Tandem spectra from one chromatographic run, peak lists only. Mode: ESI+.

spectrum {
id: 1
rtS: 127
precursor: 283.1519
idx,Ion m/z,Rel. Int.
1,132.0830,431
2,167.0426,450
3,179.0390,1548
4,181.0532,637
5,197.0481,1072
6,199.0630,730
7,203.0403,1028
8,215.0583,1650
9,217.0700,446
10,221.0494,1361
11,223.0960,1200
12,239.0569,2145
13,257.0670,519
14,265.1455,446
15,281.0945,402
16,283.1513,10000
}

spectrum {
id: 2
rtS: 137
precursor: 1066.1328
idx,Ion m/z,Rel. Int.
1,223.0937,729
2,291.0859,833
3,383.1330,502
4,445.1115,10000
5,446.1143,1305
6,447.1131,582
7,644.0069,9473
8,645.0132,1219
9,646.0191,539
}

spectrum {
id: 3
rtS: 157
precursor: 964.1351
idx,Ion m/z,Rel. Int.
1,223.0934,378
2,343.1179,2159
3,344.1159,578
4,644.0115,10000
5,645.0175,1803
}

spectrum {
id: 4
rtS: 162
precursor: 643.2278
idx,Ion m/z,Rel. Int.
1,295.1122,659
2,297.1252,594
3,303.0904,1149
4,321.1007,1625
5,322.1107,486
6,323.1185,594
7,323.1496,934
8,325.1257,453
9,337.0703,534
10,339.1118,3232
11,340.1115,572
12,363.1096,3394
13,364.1146,507
14,381.1242,1656
15,468.1932,469
16,483.1551,10000
17,484.1566,3250
18,485.1681,637
19,501.1627,1155
}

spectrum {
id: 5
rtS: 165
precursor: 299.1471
idx,Ion m/z,Rel. Int.
1,95.0492,336
2,119.0850,361
3,122.0351,1731
4,135.0805,353
5,137.0599,10000
6,153.0687,340
7,158.9265,486
8,165.0936,382
9,167.0708,361
10,169.0691,419
11,181.0608,457
12,221.0740,390
13,249.1147,407
14,251.1273,664
15,252.1284,361
16,256.0287,336
17,281.1349,942
18,297.1313,1698
19,299.1474,4438
}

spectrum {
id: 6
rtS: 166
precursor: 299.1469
idx,Ion m/z,Rel. Int.
1,91.0527,334
2,93.0692,322
3,94.0410,375
4,107.0867,387
5,109.0648,391
6,119.0214,346
7,121.0619,448
8,122.0347,1680
9,123.0432,346
10,137.0592,10000
11,142.0815,310
12,151.0714,326
13,165.0867,391
14,167.0714,428
15,181.0626,738
16,184.0510,440
17,207.0932,399
18,209.0556,379
19,241.0868,575
20,251.1247,852
21,281.1353,1015
22,297.1314,1777
23,299.1459,2793
}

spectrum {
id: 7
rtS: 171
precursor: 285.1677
idx,Ion m/z,Rel. Int.
1,109.0672,530
2,114.0650,959
3,131.0858,515
4,137.0608,1104
5,149.0125,461
6,151.0716,413
7,153.0239,407
8,153.0542,450
9,153.0972,504
10,165.1374,771
11,167.0748,632
12,175.0227,456
13,193.1346,1136
14,197.0140,434
15,197.0509,450
16,210.0684,1265
17,221.0530,488
18,225.1052,611
19,241.0784,525
20,253.0832,756
21,265.1390,873
22,267.1566,2686
23,283.1140,815
24,283.1509,10000
25,285.1683,7324
}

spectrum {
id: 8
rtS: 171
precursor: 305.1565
idx,Ion m/z,Rel. Int.
1,84.0823,93
2,94.0416,217
3,122.0360,698
4,123.0447,213
5,125.0601,155
6,131.0501,128
7,137.0592,7515
8,138.0633,683
9,149.0583,238
10,151.0367,253
11,153.0717,272
12,154.0610,157
13,155.0333,93
14,170.0779,113
15,181.0591,198
16,182.0707,135
17,209.0612,125
18,213.0921,264
19,241.0873,188
20,303.1432,123
21,305.1572,10000
}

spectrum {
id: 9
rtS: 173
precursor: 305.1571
idx,Ion m/z,Rel. Int.
1,107.0512,86
2,122.0340,253
3,123.0442,183
4,133.0672,84
5,137.0602,2571
6,138.0678,236
7,139.0402,93
8,147.0396,92
9,151.0385,190
10,153.0523,155
11,167.0698,114
12,173.0448,87
13,176.0850,87
14,181.0531,108
15,185.0780,131
16,189.0401,82
17,198.0652,74
18,213.0903,177
19,241.0842,87
20,289.1052,137
21,305.1567,10000
}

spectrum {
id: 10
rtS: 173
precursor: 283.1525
idx,Ion m/z,Rel. Int.
1,109.0640,345
2,114.0660,304
3,121.0652,330
4,125.0593,434
5,137.0600,393
6,147.0401,241
7,149.0266,250
8,153.0551,342
9,154.0651,374
10,179.0055,250
11,193.1347,862
12,205.1242,298
13,207.1015,307
14,225.1072,364
15,251.1226,247
16,265.1433,577
17,267.1611,596
18,281.1040,269
19,281.1338,1550
20,283.1520,10000
}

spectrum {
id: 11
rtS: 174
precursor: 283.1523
idx,Ion m/z,Rel. Int.
1,98.9732,738
2,105.0678,428
3,109.1059,373
4,114.0667,348
5,121.0654,394
6,124.9903,499
7,137.0591,989
8,137.0975,415
9,149.0577,344
10,149.0954,465
11,153.0573,436
12,165.1387,415
13,179.0204,327
14,181.0490,536
15,185.0797,448
16,193.1373,423
17,205.0197,927
18,208.0074,453
19,210.0719,390
20,226.0155,444
21,241.0393,319
22,251.1264,461
23,259.0522,319
24,265.1421,1069
25,267.1549,578
26,281.1047,385
27,281.1349,1559
28,283.1508,10000
}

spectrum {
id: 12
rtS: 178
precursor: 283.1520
idx,Ion m/z,Rel. Int.
1,93.0615,502
2,95.0590,347
3,99.0427,602
4,109.0654,676
5,114.0647,589
6,125.0585,525
7,125.0957,543
8,137.0606,420
9,148.0767,352
10,149.0958,356
11,157.1021,352
12,165.0546,361
13,191.1574,479
14,193.1326,438
15,211.0360,493
16,219.1503,1050
17,223.0301,356
18,237.1591,525
19,241.0229,739
20,249.1617,616
21,265.1388,1237
22,267.1582,557
23,281.1027,621
24,281.1361,2333
25,281.1848,365
26,283.1517,10000
}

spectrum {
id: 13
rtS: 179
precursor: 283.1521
idx,Ion m/z,Rel. Int.
1,83.0523,224
2,85.0289,310
3,123.0796,272
4,125.0591,410
5,133.1030,421
6,134.0978,216
7,157.1004,307
8,161.0980,208
9,163.0740,294
10,167.0370,221
11,177.1360,723
12,181.0522,502
13,183.0326,407
14,195.0691,253
15,201.0435,526
16,205.0130,280
17,219.0517,235
18,219.0896,275
19,219.1499,629
20,221.1653,245
21,223.0250,342
22,237.1593,283
23,243.0512,243
24,249.1593,1162
25,259.0491,208
26,265.1420,1260
27,266.1437,361
28,267.1654,879
29,281.0956,224
30,281.1357,2023
31,283.1518,10000
}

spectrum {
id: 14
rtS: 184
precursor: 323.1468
idx,Ion m/z,Rel. Int.
1,84.0809,307
2,93.0457,286
3,94.0536,1318
4,95.0583,321
5,111.0558,900
6,123.0431,377
7,150.0610,317
8,164.0750,342
9,179.0004,614
10,181.0496,352
11,196.0093,272
12,214.0127,342
13,223.1003,394
14,231.0640,283
15,233.1152,293
16,237.0119,718
17,239.1313,265
18,247.0479,289
19,255.0172,2242
20,273.0274,2079
21,291.0392,2913
22,292.0407,499
23,305.1346,1102
24,306.1393,359
25,307.1493,823
26,309.0494,422
27,321.1320,911
28,323.1473,10000
}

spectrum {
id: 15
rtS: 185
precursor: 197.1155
idx,Ion m/z,Rel. Int.
1,65.0400,656
2,77.0395,999
3,93.0709,555
4,95.0485,1248
5,97.0284,1573
6,97.0649,662
7,97.9677,524
8,105.0463,555
9,107.0484,737
10,108.0238,649
11,109.0097,512
12,109.0262,612
13,110.0357,1279
14,111.0426,917
15,119.0466,724
16,120.0188,630
17,125.0225,6934
18,135.0829,649
19,136.0451,718
20,140.0470,10000
21,151.0393,836
22,166.0282,712
23,173.0137,799
24,181.0483,568
}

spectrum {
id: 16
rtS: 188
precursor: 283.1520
idx,Ion m/z,Rel. Int.
1,97.0665,893
2,105.0690,843
3,125.0578,793
4,131.0468,793
5,148.1131,762
6,153.0540,1302
7,154.0623,980
8,159.0805,744
9,161.0592,1097
10,165.0563,967
11,167.0710,1692
12,169.0500,1370
13,175.0737,1178
14,176.0849,1221
15,177.0580,1309
16,178.0636,961
17,179.0328,1097
18,182.0538,923
19,185.0788,2052
20,188.0459,1450
21,189.0555,1780
22,191.0334,955
23,191.0704,3428
24,203.0711,887
25,204.0414,992
26,204.0773,2183
27,205.0494,1619
28,206.0553,942
29,219.0660,2859
30,221.0813,1990
31,234.0893,1196
32,235.0616,787
33,265.1404,3062
34,266.1446,874
35,281.1355,3472
36,283.1528,10000
}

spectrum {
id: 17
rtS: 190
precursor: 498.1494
idx,Ion m/z,Rel. Int.
1,97.0280,333
2,115.0389,406
3,133.0490,422
4,153.0550,1733
5,154.0609,704
6,167.0685,400
7,170.0573,826
8,185.0136,285
9,185.0808,10000
10,186.0841,970
11,194.0576,421
12,197.0815,550
13,201.0070,561
14,206.0564,341
15,209.0808,716
16,219.0172,339
17,227.0920,664
18,251.1252,390
19,259.0642,871
20,263.0916,332
21,268.0696,771
22,281.1366,387
23,283.1158,296
24,283.1517,1462
25,295.0490,433
26,301.0607,263
27,301.0895,273
28,313.0603,388
29,317.0851,1882
30,351.1021,264
31,369.1161,467
32,385.0819,531
33,403.0909,647
34,411.1266,327
35,427.0923,323
36,471.1109,930
}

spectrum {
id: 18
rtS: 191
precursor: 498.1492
idx,Ion m/z,Rel. Int.
1,127.0362,495
2,133.0468,547
3,153.0546,1553
4,154.0638,606
5,158.9949,406
6,167.0703,606
7,169.0504,759
8,170.0580,535
9,185.0803,10000
10,186.0850,1461
11,192.0396,507
12,194.0587,505
13,206.0531,781
14,207.0636,462
15,209.0808,1389
16,223.0558,587
17,227.0916,604
18,229.0704,464
19,241.1422,513
20,251.1255,1266
21,252.1315,464
22,259.0652,667
23,267.1198,529
24,275.0740,571
25,281.1011,414
26,281.1352,1322
27,283.1207,699
28,283.1520,5488
29,284.1563,703
30,317.0831,2017
31,369.1166,497
32,385.0805,412
33,403.0871,489
34,411.1239,682
35,471.1101,1256
36,486.1358,450
}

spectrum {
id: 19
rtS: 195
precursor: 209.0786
idx,Ion m/z,Rel. Int.
1,81.0687,308
2,84.9590,373
3,85.0290,445
4,91.0555,320
5,93.0689,673
6,95.0490,704
7,99.0432,1411
8,103.0578,384
9,105.0718,670
10,106.0650,285
11,107.0751,510
12,108.0789,354
13,109.0653,700
14,109.1018,297
15,117.0701,331
16,119.0513,350
17,119.0847,502
18,121.1022,312
19,122.0692,278
20,123.0639,335
21,123.0810,282
22,129.0690,502
23,137.0961,517
24,139.0749,453
25,147.0809,308
26,147.1124,403
27,151.0626,10000
28,152.0672,1191
29,164.0714,1312
30,165.0735,491
31,166.0623,293
32,181.0511,586
33,209.0780,666
}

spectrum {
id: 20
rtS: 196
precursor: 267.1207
idx,Ion m/z,Rel. Int.
1,91.0538,782
2,93.0709,646
3,95.0491,632
4,95.0855,478
5,105.0700,801
6,107.0850,852
7,109.0658,632
8,109.1004,525
9,117.0694,397
10,123.0836,470
11,131.0882,434
12,133.0998,1039
13,135.0799,639
14,137.0582,430
15,145.1010,889
16,147.1149,713
17,149.0980,452
18,153.0237,474
19,159.1167,639
20,175.1110,470
21,180.0739,489
22,181.0529,1227
23,189.1281,555
24,191.1409,676
25,193.1219,514
26,199.0649,1311
27,205.1216,400
28,207.0341,470
29,217.0760,1693
30,225.0427,900
31,243.0537,963
32,251.1808,507
33,261.0635,434
34,265.1068,739
35,265.1427,411
36,267.1205,10000
}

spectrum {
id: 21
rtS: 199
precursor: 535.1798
idx,Ion m/z,Rel. Int.
1,127.0398,142
2,151.0376,119
3,155.0741,159
4,167.0713,105
5,193.0866,89
6,227.0908,199
7,228.0950,97
8,265.1077,160
9,265.1419,151
10,267.1212,145
11,277.1049,1119
12,279.1210,776
13,281.1373,1725
14,282.1373,109
15,283.1150,650
16,283.1523,952
17,284.1533,134
18,289.0922,94
19,291.1197,143
20,293.0994,246
21,297.1277,139
22,299.0583,88
23,307.1151,299
24,309.1340,159
25,321.1280,102
26,323.1466,256
27,325.1599,122
28,327.0865,95
29,373.1299,210
30,387.1075,91
31,407.1310,129
32,505.1334,93
33,520.1562,476
34,521.1595,189
35,533.2426,88
36,535.1789,10000
}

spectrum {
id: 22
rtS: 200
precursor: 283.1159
idx,Ion m/z,Rel. Int.
1,70.0652,257
2,93.0701,335
3,95.0482,261
4,95.0852,293
5,97.0650,367
6,99.0432,341
7,105.0703,369
8,107.0843,518
9,111.0811,480
10,123.0430,274
11,123.0795,291
12,124.0894,316
13,125.0594,758
14,135.0816,249
15,139.0751,348
16,142.0885,287
17,143.0864,409
18,144.0648,1471
19,145.0625,278
20,145.1007,800
21,149.0970,598
22,159.0792,398
23,163.1111,299
24,165.0908,360
25,167.1041,396
26,172.0602,3107
27,173.0939,263
28,177.1389,1133
29,205.1287,265
30,219.1498,362
31,221.0464,272
32,247.1449,1034
33,265.1415,8241
34,266.1441,1133
35,281.1362,5974
36,283.1154,10000
}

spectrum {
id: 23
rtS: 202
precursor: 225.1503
idx,Ion m/z,Rel. Int.
1,91.0546,1321
2,93.0686,804
3,95.0602,1819
4,95.0870,880
5,96.0679,2465
6,99.0443,909
7,105.0692,1567
8,107.0845,1068
9,109.0778,857
10,109.1009,511
11,119.0854,804
12,121.0639,892
13,121.1011,575
14,123.0832,1925
15,149.0972,1702
16,150.0552,528
17,151.0768,605
18,151.1225,516
19,165.0890,516
20,167.0728,1091
21,179.1540,4226
22,180.1579,475
23,207.1493,10000
24,208.1525,1678
}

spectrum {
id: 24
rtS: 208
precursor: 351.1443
idx,Ion m/z,Rel. Int.
1,161.0595,2659
2,166.0768,1685
3,167.0728,3660
4,179.0829,2339
5,183.0806,2445
6,192.0753,1755
7,193.0851,3064
8,195.0805,3894
9,196.0893,8545
10,197.0940,2856
11,199.1119,2700
12,203.0695,3235
13,204.0787,2302
14,205.0844,2856
15,209.0945,5278
16,211.0766,1982
17,211.1104,4456
18,212.0835,3169
19,213.0925,1663
20,218.0912,2324
21,223.0738,3191
22,224.0831,3298
23,225.0907,4407
24,226.0983,2666
25,227.1062,3369
26,237.0913,2146
27,239.1077,10000
28,240.0780,2452
29,255.1022,8062
30,283.0978,9409
31,283.1513,2153
32,300.0987,1805
33,315.1241,3640
34,335.1840,2324
35,349.1696,1777
36,351.1444,3887
}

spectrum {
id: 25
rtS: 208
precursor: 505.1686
idx,Ion m/z,Rel. Int.
1,135.0433,110
2,137.0614,129
3,160.0770,219
4,167.0692,98
5,181.0487,201
6,205.0479,105
7,225.1093,126
8,238.1075,103
9,239.1280,109
10,247.0963,122
11,251.0915,100
12,251.1257,571
13,263.0918,160
14,265.1066,208
15,265.1423,365
16,266.1451,103
17,267.1559,348
18,271.1130,124
19,275.0919,106
20,277.1015,118
21,279.0885,124
22,279.1160,196
23,281.0955,122
24,281.1362,1177
25,283.1536,810
26,295.1120,94
27,327.0875,172
28,343.1217,101
29,373.1294,883
30,374.1277,232
31,490.1469,327
32,491.1555,100
33,502.2110,108
34,503.2182,133
35,503.2779,102
36,505.1692,10000
}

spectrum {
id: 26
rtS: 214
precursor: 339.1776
idx,Ion m/z,Rel. Int.
1,83.0489,206
2,97.0646,351
3,107.0495,332
4,109.0665,291
5,111.0440,281
6,123.0807,258
7,131.0844,257
8,133.0650,198
9,133.1014,289
10,135.0807,208
11,137.0587,451
12,145.1007,300
13,150.0558,224
14,151.0741,449
15,161.0611,304
16,164.0717,223
17,165.0939,293
18,171.0721,219
19,177.0887,242
20,181.0499,345
21,195.0324,443
22,195.0975,257
23,209.0899,255
24,213.0423,523
25,231.0555,557
26,245.1216,206
27,249.0602,234
28,265.1417,243
29,303.2052,232
30,304.1222,196
31,321.1314,747
32,321.1751,232
33,323.1815,766
34,337.1257,1083
35,337.1620,2788
36,339.1780,10000
}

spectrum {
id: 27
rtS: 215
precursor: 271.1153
idx,Ion m/z,Rel. Int.
1,93.0717,992
2,95.0851,902
3,123.0797,963
4,125.0953,1564
5,131.0856,922
6,135.0799,1725
7,139.1107,887
8,149.0954,1438
9,153.0234,1068
10,153.0708,3218
11,154.0795,752
12,154.9773,752
13,155.0844,958
14,165.0670,2437
15,167.1082,1523
16,168.0582,1589
17,169.0640,1304
18,172.9888,762
19,173.0957,882
20,181.0664,1273
21,182.0760,872
22,183.0812,1304
23,185.0598,1283
24,193.0749,952
25,195.0322,1103
26,195.1013,912
27,196.0551,797
28,211.0057,2170
29,211.0758,1378
30,213.0429,1554
31,215.1289,5166
32,229.0164,2717
33,231.0521,1685
34,247.0277,1604
35,249.0645,752
36,271.1152,10000
}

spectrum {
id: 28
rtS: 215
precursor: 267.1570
idx,Ion m/z,Rel. Int.
1,83.0843,1714
2,91.0557,1129
3,95.0854,1230
4,109.0644,1492
5,111.0803,1257
6,117.0696,1015
7,119.0851,1331
8,121.0643,948
9,123.0808,1190
10,131.0847,1284
11,132.0818,988
12,135.0817,1277
13,139.0054,1109
14,139.0743,820
15,143.0839,914
16,145.1009,1519
17,151.0758,955
18,157.0821,1271
19,159.1151,1075
20,161.0981,1015
21,189.0902,1290
22,195.0337,2218
23,211.0060,1022
24,213.0430,2983
25,213.1108,1915
26,219.0574,1768
27,229.0159,1042
28,230.1570,1580
29,231.0531,2393
30,231.1249,1149
31,247.0304,934
32,249.0643,1835
33,249.1079,1210
34,249.1479,2627
35,265.1414,7622
36,267.1565,10000
}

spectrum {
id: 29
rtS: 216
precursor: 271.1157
idx,Ion m/z,Rel. Int.
1,83.0851,1378
2,91.0548,1144
3,93.0699,784
4,95.0494,798
5,95.0840,872
6,97.1021,1792
7,98.9762,872
8,107.0855,1066
9,109.0642,1217
10,111.0808,716
11,119.0855,1237
12,121.0625,774
13,123.0803,837
14,125.0937,2142
15,133.1012,837
16,145.0993,1047
17,149.0975,847
18,153.0700,1310
19,159.0797,1061
20,165.0686,1714
21,167.1051,813
22,181.0613,1130
23,191.1055,754
24,195.0355,930
25,195.0993,837
26,209.0563,886
27,211.0031,1222
28,211.0731,1027
29,213.0464,886
30,215.1277,10000
31,229.0162,2269
32,231.0543,1105
33,247.0247,959
34,249.0597,818
35,269.1425,754
36,271.1153,4387
}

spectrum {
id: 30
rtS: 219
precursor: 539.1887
idx,Ion m/z,Rel. Int.
1,163.0769,444
2,167.0712,685
3,175.0362,3301
4,181.0503,1644
5,234.0854,674
6,235.0918,612
7,237.1105,481
8,249.1114,2827
9,250.1167,564
10,257.1377,1008
11,265.1411,1030
12,267.1216,455
13,267.1577,8540
14,268.1616,1388
15,279.1179,501
16,281.1362,1548
17,283.1533,2681
18,293.1367,1750
19,294.1398,525
20,295.1159,955
21,295.1527,3853
22,296.1540,1091
23,297.1327,1218
24,297.1664,3567
25,299.1472,1359
26,303.1188,474
27,305.1351,888
28,307.1168,2673
29,307.1527,1833
30,309.1313,1810
31,309.1692,927
32,311.1500,920
33,323.1494,597
34,329.0837,577
35,381.1530,546
36,539.1888,10000
}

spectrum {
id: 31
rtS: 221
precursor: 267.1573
idx,Ion m/z,Rel. Int.
1,91.0539,194
2,93.0688,195
3,95.0475,308
4,97.0668,196
5,99.0435,267
6,107.0860,360
7,109.0643,379
8,117.0704,215
9,119.0851,329
10,123.0798,269
11,128.0603,224
12,129.0704,253
13,131.0850,609
14,135.0810,329
15,141.0708,190
16,145.0648,218
17,145.1005,538
18,147.0802,328
19,147.1170,274
20,149.0972,237
21,151.1124,205
22,157.1009,185
23,159.0795,545
24,161.0961,284
25,163.1112,217
26,171.1168,229
27,173.0966,515
28,189.0905,205
29,191.1077,342
30,203.0686,205
31,204.0760,218
32,211.0753,244
33,249.1128,468
34,249.1461,317
35,265.1428,2074
36,267.1566,10000
}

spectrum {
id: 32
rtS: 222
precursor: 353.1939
idx,Ion m/z,Rel. Int.
1,98.9760,629
2,107.0501,210
3,123.0434,149
4,133.0655,118
5,137.0591,119
6,150.0936,197
7,158.9972,349
8,159.0820,201
9,161.0998,139
10,165.0887,142
11,167.0714,746
12,173.0595,141
13,175.0781,165
14,177.0100,155
15,181.0549,201
16,181.0919,150
17,187.0761,277
18,188.0831,167
19,205.0851,187
20,209.1618,130
21,219.1009,124
22,220.1019,138
23,221.1149,148
24,230.0707,142
25,231.1017,175
26,235.0806,116
27,249.1119,355
28,271.0511,129
29,335.1469,265
30,335.1870,208
31,336.1489,116
32,337.1592,198
33,351.1424,785
34,351.1784,1348
35,351.2203,152
36,353.1940,10000
}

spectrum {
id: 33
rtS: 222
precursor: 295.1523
idx,Ion m/z,Rel. Int.
1,81.0334,1077
2,97.0654,740
3,105.0706,1379
4,107.0495,1554
5,109.0280,983
6,109.0637,1655
7,119.0850,895
8,121.0646,1137
9,123.0429,707
10,125.0598,1373
11,129.0677,969
12,135.0797,1057
13,139.0742,841
14,143.0879,908
15,145.1008,1171
16,147.0815,807
17,149.0956,1036
18,151.0382,740
19,165.0706,807
20,165.0908,936
21,175.1095,720
22,187.0744,828
23,197.0569,801
24,199.0716,854
25,200.0832,680
26,211.0755,3735
27,227.1249,727
28,237.0979,794
29,259.1308,707
30,276.1575,821
31,277.1440,1225
32,278.1771,841
33,279.1175,807
34,279.1634,1016
35,293.1376,4414
36,295.1538,10000
}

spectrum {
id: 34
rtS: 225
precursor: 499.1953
idx,Ion m/z,Rel. Int.
1,125.0615,251
2,137.0607,370
3,151.0397,5410
4,152.0418,414
5,153.0202,671
6,153.0552,676
7,154.0605,291
8,167.0694,272
9,169.0505,750
10,170.0572,271
11,181.0501,1632
12,182.0575,231
13,185.0454,301
14,185.0808,1436
15,205.0869,607
16,207.1017,342
17,251.1272,222
18,255.1575,332
19,257.0903,397
20,265.1045,211
21,265.1430,220
22,267.1566,1168
23,268.1602,338
24,281.1364,764
25,283.1511,239
26,287.0862,219
27,295.0835,552
28,297.1228,250
29,303.1260,224
30,305.1037,280
31,313.0905,267
32,337.1367,411
33,497.1884,654
34,497.2395,781
35,497.2675,768
36,499.1943,10000
}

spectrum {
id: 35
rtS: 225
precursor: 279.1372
idx,Ion m/z,Rel. Int.
1,79.0537,1633
2,93.0680,1595
3,95.0488,1797
4,97.0293,1621
5,98.9751,4133
6,99.0419,1420
7,105.0684,1821
8,107.0489,1721
9,107.0868,2474
10,109.0651,1923
11,117.0702,2876
12,121.0649,1771
13,123.0456,2198
14,123.0786,2512
15,124.0880,2852
16,133.1024,1897
17,137.0590,2664
18,139.0351,7500
19,139.0752,1733
20,142.0791,1621
21,147.0826,1432
22,151.1117,1797
23,156.0101,1646
24,159.0801,1859
25,165.0888,7788
26,166.0941,1508
27,186.0350,1897
28,195.0986,1520
29,209.0963,1545
30,211.0745,10000
31,217.0770,1997
32,221.1165,1533
33,225.0911,3682
34,237.0921,3506
35,261.1284,1633
36,265.1394,2764
}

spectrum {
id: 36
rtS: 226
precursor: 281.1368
idx,Ion m/z,Rel. Int.
1,81.0694,847
2,93.0723,824
3,95.0507,1388
4,99.0448,810
5,105.0701,884
6,107.0521,652
7,107.0866,1055
8,108.0440,722
9,117.0697,1046
10,123.0427,1527
11,123.0776,1203
12,124.0858,703
13,125.0605,833
14,126.0559,967
15,131.0487,681
16,131.0843,782
17,133.1004,764
18,135.0813,1406
19,137.0589,1009
20,139.0375,3069
21,143.0865,740
22,145.0641,870
23,145.1028,671
24,151.0726,671
25,161.0992,773
26,165.0887,6436
27,181.0510,745
28,186.0356,671
29,189.0935,681
30,201.0883,1097
31,205.1222,977
32,211.0739,1421
33,225.0933,963
34,265.1408,3333
35,279.1219,2549
36,281.1364,10000
}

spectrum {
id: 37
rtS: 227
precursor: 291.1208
idx,Ion m/z,Rel. Int.
1,67.0541,832
2,91.0548,409
3,93.0703,815
4,95.0847,333
5,107.0866,544
6,109.1018,2744
7,111.0814,485
8,119.0846,849
9,121.1017,510
10,123.0805,527
11,125.0965,333
12,133.1018,489
13,138.0568,367
14,149.0262,360
15,149.0968,336
16,151.0371,409
17,155.1055,1716
18,157.1012,326
19,165.0878,357
20,167.0363,374
21,169.0799,409
22,173.0969,413
23,173.1192,1005
24,178.0526,312
25,181.0507,471
26,186.0978,312
27,189.0661,326
28,199.0704,378
29,203.0646,371
30,211.0773,437
31,213.0865,347
32,243.0919,468
33,249.0908,329
34,261.1007,340
35,289.1429,475
36,291.1208,10000
}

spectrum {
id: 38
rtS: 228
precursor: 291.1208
idx,Ion m/z,Rel. Int.
1,69.0717,388
2,79.0525,423
3,81.0711,406
4,93.0699,529
5,97.0298,402
6,105.0722,931
7,109.0633,384
8,109.1013,7046
9,111.0803,723
10,119.0861,444
11,123.0440,575
12,125.0962,399
13,129.0689,603
14,133.1021,469
15,135.1162,522
16,137.0948,413
17,145.0998,804
18,147.0826,497
19,149.0977,599
20,151.0749,895
21,153.0935,395
22,155.1070,2942
23,165.0891,772
24,173.1177,1234
25,178.0758,402
26,181.0443,448
27,191.0656,384
28,195.0330,437
29,201.0905,399
30,208.0986,392
31,211.0762,402
32,243.0901,430
33,248.1688,561
34,261.0998,621
35,289.1523,441
36,291.1202,10000
}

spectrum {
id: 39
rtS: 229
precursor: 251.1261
idx,Ion m/z,Rel. Int.
1,91.0523,1021
2,105.0685,579
3,107.0847,868
4,115.0531,984
5,119.0515,1046
6,119.0840,579
7,121.0655,1132
8,128.0614,1041
9,129.0703,1244
10,131.0503,746
11,131.0865,848
12,135.0809,848
13,141.0695,665
14,142.0741,589
15,143.0856,888
16,145.0602,746
17,145.1012,741
18,147.0438,619
19,147.0816,1289
20,149.0604,741
21,149.0976,802
22,150.0580,635
23,157.0640,1051
24,159.0814,1934
25,163.0708,721
26,170.0722,726
27,175.0767,579
28,183.0824,599
29,186.0917,2203
30,187.0745,746
31,188.0759,609
32,197.0480,675
33,203.0730,980
34,204.0798,767
35,249.1101,1122
36,251.1262,10000
}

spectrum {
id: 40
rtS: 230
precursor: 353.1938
idx,Ion m/z,Rel. Int.
1,109.0662,176
2,109.1016,220
3,121.0663,177
4,123.0810,162
5,125.0947,148
6,135.0815,192
7,136.0769,214
8,137.0627,140
9,149.0965,257
10,151.0389,169
11,151.0769,188
12,161.0952,135
13,165.0567,155
14,165.0881,182
15,166.0890,199
16,167.0683,280
17,177.0617,174
18,181.0503,314
19,187.1163,140
20,221.0815,197
21,232.1419,146
22,249.1071,318
23,251.1274,168
24,267.1216,193
25,275.1308,200
26,281.1378,198
27,293.1374,579
28,295.1500,161
29,333.1270,134
30,333.1678,793
31,334.1777,191
32,335.1441,248
33,335.1830,493
34,337.1623,588
35,351.1790,7036
36,353.1941,10000
}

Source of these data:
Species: Homo sapiens
Mass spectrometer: maXis
Preparation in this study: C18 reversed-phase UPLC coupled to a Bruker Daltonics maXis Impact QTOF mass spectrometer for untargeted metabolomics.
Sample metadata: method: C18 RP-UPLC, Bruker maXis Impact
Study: ONR Fecal match - ONR Plasma match
Repository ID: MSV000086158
